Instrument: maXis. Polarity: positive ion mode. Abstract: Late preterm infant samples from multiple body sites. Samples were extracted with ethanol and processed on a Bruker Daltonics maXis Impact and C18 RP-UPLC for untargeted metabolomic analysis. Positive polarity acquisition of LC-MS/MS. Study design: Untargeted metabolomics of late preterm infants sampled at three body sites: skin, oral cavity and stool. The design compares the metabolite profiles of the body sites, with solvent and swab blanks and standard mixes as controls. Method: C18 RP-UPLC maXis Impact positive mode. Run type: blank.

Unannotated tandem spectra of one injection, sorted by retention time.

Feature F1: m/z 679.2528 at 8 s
strong (>30%): 365.137 337.105
medium (5-30%): 366.139 338.108
weak (<5%): 391.091 367.142

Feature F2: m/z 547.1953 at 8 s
strong (>30%): 337.105
medium (5-30%): 338.109 233.080
weak (<5%): 339.111 234.085

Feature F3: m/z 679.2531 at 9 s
strong (>30%): 365.136 337.105
medium (5-30%): 366.140 338.106
weak (<5%): 391.087 367.144

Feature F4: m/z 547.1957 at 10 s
strong (>30%): 337.105
medium (5-30%): 338.109 233.079
weak (<5%): 339.109

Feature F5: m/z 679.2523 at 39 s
strong (>30%): 365.137 337.106
medium (5-30%): 366.141 338.108
weak (<5%): 391.088 367.141

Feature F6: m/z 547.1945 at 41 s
strong (>30%): 337.106
medium (5-30%): 338.109 233.079
weak (<5%): 339.111

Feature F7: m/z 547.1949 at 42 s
strong (>30%): 337.105
medium (5-30%): 338.110 233.080
weak (<5%): 339.111 337.054

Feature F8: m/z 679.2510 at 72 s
strong (>30%): 365.137 337.106
medium (5-30%): 366.140 338.108
weak (<5%): 485.069 391.086 367.146

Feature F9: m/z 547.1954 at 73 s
strong (>30%): 337.106
medium (5-30%): 338.109 233.079
weak (<5%): 339.112 234.083

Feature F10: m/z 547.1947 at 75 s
strong (>30%): 337.105
medium (5-30%): 338.108 233.079
weak (<5%): 339.110

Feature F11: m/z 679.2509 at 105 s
strong (>30%): 365.137 337.105
medium (5-30%): 366.140 338.108
weak (<5%): 391.086 367.141

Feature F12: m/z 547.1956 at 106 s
strong (>30%): 337.105
medium (5-30%): 338.109 233.080
weak (<5%): 339.110

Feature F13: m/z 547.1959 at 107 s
strong (>30%): 337.105
medium (5-30%): 338.109 233.079
weak (<5%): 339.112 234.083

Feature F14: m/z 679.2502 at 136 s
strong (>30%): 365.137 337.105
medium (5-30%): 366.141 338.108
weak (<5%): 391.085 367.146

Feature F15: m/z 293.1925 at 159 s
strong (>30%): 215.023 202.108 145.050 123.117 102.091
medium (5-30%): 203.113 197.013 128.108 84.082 81.070
weak (<5%): 193.141

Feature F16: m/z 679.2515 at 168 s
strong (>30%): 365.136 337.105
medium (5-30%): 366.138 338.108
weak (<5%): 391.089 367.142

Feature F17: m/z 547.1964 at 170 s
strong (>30%): 337.105
medium (5-30%): 338.109 233.079
weak (<5%): 339.114

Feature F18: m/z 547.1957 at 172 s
strong (>30%): 337.105
medium (5-30%): 338.109 233.079
weak (<5%): 339.111

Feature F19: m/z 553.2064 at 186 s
strong (>30%): 337.105
medium (5-30%): 338.107 239.090 149.060
weak (<5%): 339.114 285.067 215.025

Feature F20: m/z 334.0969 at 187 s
strong (>30%): 149.060 105.034
medium (5-30%): 215.023 150.064
weak (<5%): 197.012 179.003 106.038

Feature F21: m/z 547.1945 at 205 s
strong (>30%): 337.105
medium (5-30%): 338.108 233.079
weak (<5%): 339.112

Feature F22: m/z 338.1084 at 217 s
strong (>30%): 338.107 215.022 149.012 105.033
medium (5-30%): 285.061 197.010 169.019 167.022 163.072 151.007 149.059 131.002

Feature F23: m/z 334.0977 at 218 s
strong (>30%): 149.060 105.034
medium (5-30%): 150.063
weak (<5%): 215.023 197.012 106.035

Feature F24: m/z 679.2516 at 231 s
strong (>30%): 365.136 337.104
medium (5-30%): 366.140 338.110
weak (<5%): 367.143

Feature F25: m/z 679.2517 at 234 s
strong (>30%): 365.137 337.105
medium (5-30%): 366.141 338.108
weak (<5%): 391.090 367.142

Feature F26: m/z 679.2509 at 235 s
strong (>30%): 365.137 337.105
medium (5-30%): 366.140 338.108
weak (<5%): 391.090 367.144

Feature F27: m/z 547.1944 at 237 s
strong (>30%): 337.105
medium (5-30%): 338.110 233.078
weak (<5%): 339.110

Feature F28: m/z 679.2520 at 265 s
strong (>30%): 365.137 337.105
medium (5-30%): 366.140 338.110
weak (<5%): 367.144

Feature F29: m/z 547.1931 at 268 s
strong (>30%): 337.106
medium (5-30%): 338.109 233.078
weak (<5%): 234.083

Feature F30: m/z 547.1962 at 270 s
strong (>30%): 337.105
medium (5-30%): 338.110 233.078

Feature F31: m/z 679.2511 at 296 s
strong (>30%): 365.136 337.105
medium (5-30%): 366.140 338.107
weak (<5%): 367.141

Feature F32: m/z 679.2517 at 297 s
strong (>30%): 365.136 337.105
medium (5-30%): 366.140 338.109
weak (<5%): 391.087 367.143

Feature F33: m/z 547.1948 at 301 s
strong (>30%): 337.105
medium (5-30%): 338.108 233.078
weak (<5%): 339.113

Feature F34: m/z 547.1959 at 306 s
strong (>30%): 337.106
medium (5-30%): 338.109 233.078
weak (<5%): 339.115 234.085

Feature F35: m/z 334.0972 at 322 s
strong (>30%): 149.060 105.033
medium (5-30%): 215.024 150.063
weak (<5%): 197.013 179.000 106.037

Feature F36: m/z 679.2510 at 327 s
strong (>30%): 365.137 337.105
medium (5-30%): 366.140 338.111
weak (<5%): 367.142

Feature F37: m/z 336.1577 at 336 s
strong (>30%): 215.023 197.012 149.060 138.050 136.053 124.113 105.035
medium (5-30%): 285.065 267.055 233.035 216.027 196.984 179.002 169.016 151.006 150.065 149.010 137.055 131.002 123.117 95.050 77.040

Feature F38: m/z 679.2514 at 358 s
strong (>30%): 365.137 337.105
medium (5-30%): 366.139 338.110
weak (<5%): 367.141

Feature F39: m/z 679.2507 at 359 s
strong (>30%): 365.137 337.105
medium (5-30%): 366.140 338.108
weak (<5%): 367.145

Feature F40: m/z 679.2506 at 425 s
strong (>30%): 365.136 337.105
medium (5-30%): 366.141 338.108
weak (<5%): 367.140
